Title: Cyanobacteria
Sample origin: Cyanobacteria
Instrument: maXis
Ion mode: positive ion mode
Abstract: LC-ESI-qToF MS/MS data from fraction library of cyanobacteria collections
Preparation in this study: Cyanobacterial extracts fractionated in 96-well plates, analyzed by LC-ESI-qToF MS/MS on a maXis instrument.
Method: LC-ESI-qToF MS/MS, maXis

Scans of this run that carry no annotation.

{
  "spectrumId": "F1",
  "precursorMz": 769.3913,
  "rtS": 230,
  "peaks": [[153.092, 4], [202.139, 5], [212.155, 5], [217.048, 5], [265.038, 5], [286.201, 6], [290.144, 5], [297.138, 5], [355.187, 31], [356.190, 17], [369.200, 5], [370.230, 6], [374.831, 5], [435.206, 4], [436.321, 5], [437.193, 100], [438.007, 7], [438.193, 53], [439.190, 7], [440.211, 5], [618.051, 5], [765.338, 10]]
}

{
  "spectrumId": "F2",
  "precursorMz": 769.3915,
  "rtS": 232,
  "peaks": [[58.086, 4], [133.103, 4], [155.081, 3], [160.101, 3], [162.107, 3], [187.115, 4], [190.174, 3], [191.105, 4], [267.133, 5], [277.163, 3], [355.187, 29], [356.189, 5], [357.192, 4], [410.237, 3], [421.255, 3], [437.194, 100], [437.250, 10], [438.198, 37], [439.196, 3], [648.289, 3], [751.369, 3], [767.364, 3]]
}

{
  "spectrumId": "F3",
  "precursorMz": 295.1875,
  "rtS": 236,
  "peaks": [[136.982, 7], [143.081, 7], [147.114, 6], [149.100, 13], [158.962, 6], [160.138, 7], [184.997, 7], [186.109, 9], [203.062, 7], [207.052, 7], [215.091, 9], [221.154, 6], [233.149, 7], [239.125, 7], [250.107, 7], [258.041, 7], [261.229, 6], [277.211, 7], [279.241, 8], [279.264, 7], [293.248, 10], [295.188, 100]]
}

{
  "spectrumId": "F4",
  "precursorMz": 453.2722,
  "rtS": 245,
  "peaks": [[122.054, 4], [233.034, 3], [234.107, 4], [257.098, 3], [292.076, 4], [300.169, 4], [317.186, 4], [347.720, 4], [352.001, 4], [353.190, 4], [354.106, 3], [355.187, 14], [371.122, 5], [380.459, 4], [400.324, 4], [410.688, 4], [415.263, 4], [450.281, 4], [450.731, 4], [451.211, 4], [451.269, 6], [453.273, 100]]
}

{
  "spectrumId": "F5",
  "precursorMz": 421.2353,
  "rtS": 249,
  "peaks": [[125.063, 9], [135.090, 10], [156.047, 12], [182.066, 9], [185.008, 10], [217.089, 9], [243.130, 9], [245.115, 10], [279.130, 10], [287.125, 10], [287.962, 9], [288.917, 12], [293.133, 12], [322.115, 10], [333.168, 17], [334.169, 13], [355.189, 14], [388.664, 10], [391.691, 11], [411.989, 10], [419.238, 11], [421.234, 100]]
}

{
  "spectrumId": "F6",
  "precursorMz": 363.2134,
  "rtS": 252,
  "peaks": [[158.969, 10], [181.080, 15], [182.954, 9], [205.124, 9], [208.137, 9], [231.145, 9], [235.095, 12], [235.128, 28], [236.137, 25], [237.109, 26], [245.160, 9], [261.143, 11], [265.142, 11], [275.156, 11], [276.170, 100], [277.172, 14], [305.170, 14], [317.173, 32], [318.175, 10], [345.198, 10], [361.231, 16], [363.212, 34]]
}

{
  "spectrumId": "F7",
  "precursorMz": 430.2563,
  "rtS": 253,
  "peaks": [[148.071, 15], [158.061, 10], [201.072, 8], [219.090, 4], [236.200, 6], [253.160, 4], [260.198, 17], [261.202, 5], [274.212, 10], [276.193, 10], [291.212, 8], [366.242, 35], [367.242, 12], [372.258, 4], [381.256, 8], [382.231, 11], [382.257, 9], [397.259, 34], [398.263, 14], [412.244, 5], [413.277, 6], [430.257, 100]]
}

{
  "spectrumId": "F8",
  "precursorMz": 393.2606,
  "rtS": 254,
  "peaks": [[145.105, 7], [156.951, 9], [183.970, 8], [196.028, 8], [233.134, 7], [233.998, 7], [251.222, 8], [253.154, 8], [283.085, 7], [288.165, 7], [297.191, 7], [324.660, 7], [330.213, 8], [344.680, 7], [345.134, 8], [360.255, 16], [365.858, 8], [376.232, 7], [377.229, 13], [379.210, 7], [391.203, 7], [393.259, 100]]
}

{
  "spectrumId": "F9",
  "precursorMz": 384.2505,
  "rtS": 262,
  "peaks": [[141.086, 9], [172.051, 8], [181.082, 9], [224.121, 8], [227.168, 8], [234.141, 10], [243.028, 9], [265.110, 9], [269.112, 8], [270.929, 10], [305.132, 13], [306.140, 10], [321.208, 8], [324.133, 8], [327.141, 8], [327.877, 10], [347.218, 10], [353.062, 8], [353.167, 9], [361.096, 8], [382.223, 10], [384.252, 100]]
}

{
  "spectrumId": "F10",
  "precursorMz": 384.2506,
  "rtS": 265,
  "peaks": [[156.047, 5], [186.095, 6], [233.110, 5], [238.095, 5], [253.109, 5], [255.106, 5], [263.088, 7], [275.154, 5], [276.192, 5], [289.866, 5], [300.145, 5], [311.130, 6], [316.216, 5], [328.176, 6], [334.185, 5], [337.172, 5], [342.174, 6], [344.668, 5], [363.247, 7], [367.191, 7], [382.261, 8], [384.250, 100]]
}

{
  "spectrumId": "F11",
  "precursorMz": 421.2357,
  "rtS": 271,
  "peaks": [[145.031, 5], [149.023, 6], [192.136, 5], [199.120, 7], [211.113, 7], [212.075, 6], [287.167, 6], [293.183, 7], [294.176, 9], [295.187, 6], [329.171, 6], [335.171, 10], [341.940, 8], [348.652, 7], [352.207, 5], [365.858, 5], [393.201, 6], [397.137, 6], [403.161, 5], [419.222, 8], [419.237, 8], [421.236, 100]]
}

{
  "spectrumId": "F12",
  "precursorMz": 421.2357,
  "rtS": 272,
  "peaks": [[149.020, 6], [211.133, 8], [222.141, 7], [233.931, 9], [249.151, 7], [258.943, 7], [287.162, 18], [292.159, 7], [293.190, 6], [294.178, 16], [295.152, 11], [315.689, 9], [325.135, 8], [330.673, 7], [333.167, 8], [355.193, 7], [356.658, 7], [367.916, 9], [375.218, 11], [419.229, 11], [419.280, 12], [421.235, 100]]
}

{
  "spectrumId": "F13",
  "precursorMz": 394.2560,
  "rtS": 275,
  "peaks": [[137.061, 7], [138.090, 6], [139.006, 6], [149.088, 7], [165.067, 6], [177.087, 6], [181.125, 6], [197.041, 6], [209.131, 8], [220.096, 7], [231.097, 7], [288.134, 7], [314.894, 7], [317.201, 7], [320.275, 6], [327.175, 6], [337.103, 7], [360.252, 19], [364.010, 6], [378.227, 7], [392.284, 12], [394.256, 100]]
}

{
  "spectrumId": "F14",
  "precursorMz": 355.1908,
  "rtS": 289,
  "peaks": [[73.901, 3], [158.924, 3], [180.192, 3], [192.969, 3], [212.210, 3], [261.178, 5], [261.226, 3], [277.918, 3], [278.220, 4], [285.175, 3], [291.896, 3], [297.183, 3], [325.181, 17], [326.187, 6], [327.167, 4], [328.898, 4], [329.855, 3], [337.251, 6], [338.236, 3], [353.213, 3], [353.263, 3], [355.190, 100]]
}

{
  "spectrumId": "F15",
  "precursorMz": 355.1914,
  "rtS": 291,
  "peaks": [[100.072, 1], [140.954, 1], [149.059, 1], [163.111, 1], [232.096, 1], [243.134, 1], [261.180, 3], [273.711, 1], [288.920, 1], [290.894, 1], [293.205, 1], [300.887, 1], [313.927, 1], [313.983, 1], [317.158, 1], [325.182, 13], [326.183, 3], [327.173, 2], [336.250, 2], [353.084, 1], [353.262, 2], [355.190, 100]]
}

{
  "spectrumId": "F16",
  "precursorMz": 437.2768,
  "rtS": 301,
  "peaks": [[109.099, 5], [115.881, 4], [169.119, 5], [189.127, 5], [222.127, 5], [307.158, 4], [313.850, 5], [341.215, 6], [344.857, 4], [348.225, 4], [352.951, 4], [357.204, 4], [360.257, 9], [386.168, 5], [390.274, 4], [396.198, 4], [399.135, 4], [406.353, 6], [408.249, 4], [435.167, 5], [435.245, 4], [437.278, 100]]
}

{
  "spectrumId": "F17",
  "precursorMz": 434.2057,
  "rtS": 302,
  "peaks": [[109.103, 47], [178.084, 37], [180.178, 44], [189.157, 35], [291.129, 33], [302.897, 34], [303.208, 34], [307.190, 43], [319.194, 34], [321.134, 34], [326.064, 36], [342.249, 35], [345.156, 45], [356.121, 40], [371.246, 52], [372.286, 34], [389.182, 37], [423.202, 34], [428.183, 36], [431.265, 34], [432.264, 40], [434.207, 100]]
}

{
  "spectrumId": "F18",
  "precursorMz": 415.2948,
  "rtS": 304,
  "peaks": [[109.101, 4], [117.066, 5], [132.043, 6], [151.080, 4], [159.092, 10], [160.074, 32], [161.080, 4], [177.101, 10], [203.081, 6], [219.101, 6], [265.787, 5], [307.184, 4], [365.263, 5], [372.873, 4], [383.269, 100], [384.211, 4], [384.271, 30], [385.275, 6], [395.291, 4], [395.473, 4], [396.202, 4], [415.295, 29]]
}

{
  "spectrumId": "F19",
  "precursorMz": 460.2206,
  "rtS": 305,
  "peaks": [[141.067, 35], [171.041, 11], [201.082, 11], [201.993, 13], [203.074, 13], [227.054, 11], [229.077, 12], [244.925, 11], [259.039, 13], [282.114, 13], [299.022, 11], [300.015, 22], [330.177, 18], [376.429, 11], [387.064, 12], [394.049, 13], [422.993, 13], [423.987, 25], [424.992, 70], [426.995, 24], [458.250, 12], [460.220, 100]]
}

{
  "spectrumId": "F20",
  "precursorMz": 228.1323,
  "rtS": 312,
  "peaks": [[121.063, 27], [149.110, 28], [171.087, 22], [179.071, 20], [185.127, 21], [186.992, 20], [192.028, 20], [192.109, 66], [194.049, 32], [195.068, 24], [201.112, 65], [206.100, 21], [208.121, 86], [208.197, 25], [210.110, 31], [210.127, 33], [212.054, 24], [212.117, 45], [217.125, 100], [219.123, 39], [220.029, 20], [228.130, 50]]
}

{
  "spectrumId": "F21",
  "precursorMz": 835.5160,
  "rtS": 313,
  "peaks": [[176.034, 10], [222.827, 7], [247.110, 9], [259.199, 7], [371.179, 8], [382.204, 34], [383.209, 21], [398.270, 26], [399.272, 7], [414.228, 33], [422.231, 9], [440.789, 7], [456.203, 7], [458.228, 12], [460.233, 100], [461.239, 38], [462.238, 10], [465.277, 7], [650.103, 10], [690.623, 9], [696.856, 7], [759.162, 7]]
}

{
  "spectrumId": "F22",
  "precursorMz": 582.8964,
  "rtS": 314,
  "peaks": [[107.084, 5], [129.070, 5], [140.102, 5], [192.108, 7], [242.926, 4], [255.178, 5], [344.259, 11], [345.261, 8], [382.205, 10], [382.733, 5], [383.210, 5], [395.259, 100], [395.758, 48], [396.074, 5], [396.260, 15], [396.756, 6], [399.250, 5], [414.229, 15], [521.088, 5], [534.866, 5], [559.682, 5], [562.307, 5]]
}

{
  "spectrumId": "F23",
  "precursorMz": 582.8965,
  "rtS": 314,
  "peaks": [[103.061, 5], [165.172, 4], [189.171, 4], [285.185, 5], [302.204, 4], [305.148, 4], [344.259, 12], [344.306, 4], [345.271, 5], [363.228, 4], [365.732, 4], [382.204, 12], [383.208, 12], [395.258, 100], [395.759, 79], [395.852, 4], [396.260, 28], [396.757, 9], [399.246, 4], [403.253, 4], [414.234, 17], [420.242, 4]]
}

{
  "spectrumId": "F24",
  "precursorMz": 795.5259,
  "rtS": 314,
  "peaks": [[149.056, 4], [165.003, 4], [175.040, 5], [252.144, 5], [364.029, 4], [382.197, 6], [395.766, 4], [398.264, 21], [399.265, 5], [414.224, 8], [416.188, 14], [418.180, 11], [419.426, 6], [420.171, 6], [420.248, 100], [421.247, 39], [422.714, 4], [429.213, 4], [479.217, 4], [564.287, 4], [758.378, 4], [795.526, 5]]
}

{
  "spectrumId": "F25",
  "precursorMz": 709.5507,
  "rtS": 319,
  "peaks": [[216.919, 6], [236.162, 7], [249.145, 7], [253.141, 7], [254.130, 7], [272.162, 7], [332.184, 8], [334.273, 21], [335.275, 26], [347.839, 6], [394.129, 6], [398.267, 100], [399.269, 42], [401.275, 13], [423.271, 6], [489.009, 9], [509.181, 7], [537.268, 6], [594.117, 8], [615.254, 6], [675.322, 9], [685.023, 7]]
}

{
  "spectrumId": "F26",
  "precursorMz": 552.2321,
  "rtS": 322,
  "peaks": [[241.081, 7], [242.083, 12], [251.135, 11], [263.131, 55], [264.133, 14], [281.142, 63], [282.145, 12], [287.152, 11], [295.158, 100], [296.163, 20], [299.152, 25], [301.176, 8], [304.156, 9], [313.169, 91], [314.172, 26], [315.168, 12], [316.166, 8], [317.159, 16], [331.180, 28], [505.339, 8], [537.375, 14], [552.235, 46]]
}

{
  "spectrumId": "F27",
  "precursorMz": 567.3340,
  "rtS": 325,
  "peaks": [[165.035, 5], [231.083, 8], [233.094, 6], [235.115, 6], [277.089, 11], [277.098, 5], [279.102, 52], [280.110, 6], [297.112, 28], [298.116, 7], [301.174, 5], [310.116, 5], [311.127, 14], [312.132, 6], [329.139, 19], [342.144, 7], [534.297, 5], [535.306, 31], [536.312, 13], [537.307, 5], [565.326, 7], [567.332, 100]]
}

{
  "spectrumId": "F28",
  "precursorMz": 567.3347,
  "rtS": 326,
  "peaks": [[161.002, 6], [167.011, 6], [193.066, 9], [231.079, 7], [232.103, 6], [233.098, 9], [277.087, 12], [279.103, 46], [280.107, 8], [295.115, 6], [297.113, 37], [298.115, 9], [311.128, 22], [312.131, 7], [329.140, 21], [342.150, 6], [533.315, 9], [534.306, 6], [535.307, 43], [536.311, 22], [565.334, 7], [567.332, 100]]
}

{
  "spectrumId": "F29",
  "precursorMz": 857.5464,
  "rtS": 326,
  "peaks": [[301.175, 100], [302.178, 22], [303.182, 4], [398.270, 3], [479.237, 3], [579.355, 9], [580.361, 5], [857.547, 34]]
}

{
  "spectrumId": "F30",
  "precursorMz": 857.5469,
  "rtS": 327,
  "peaks": [[301.175, 100], [301.237, 3], [302.178, 20], [398.266, 5], [478.232, 4], [479.235, 3], [480.230, 3], [579.363, 9], [580.369, 4], [857.547, 59]]
}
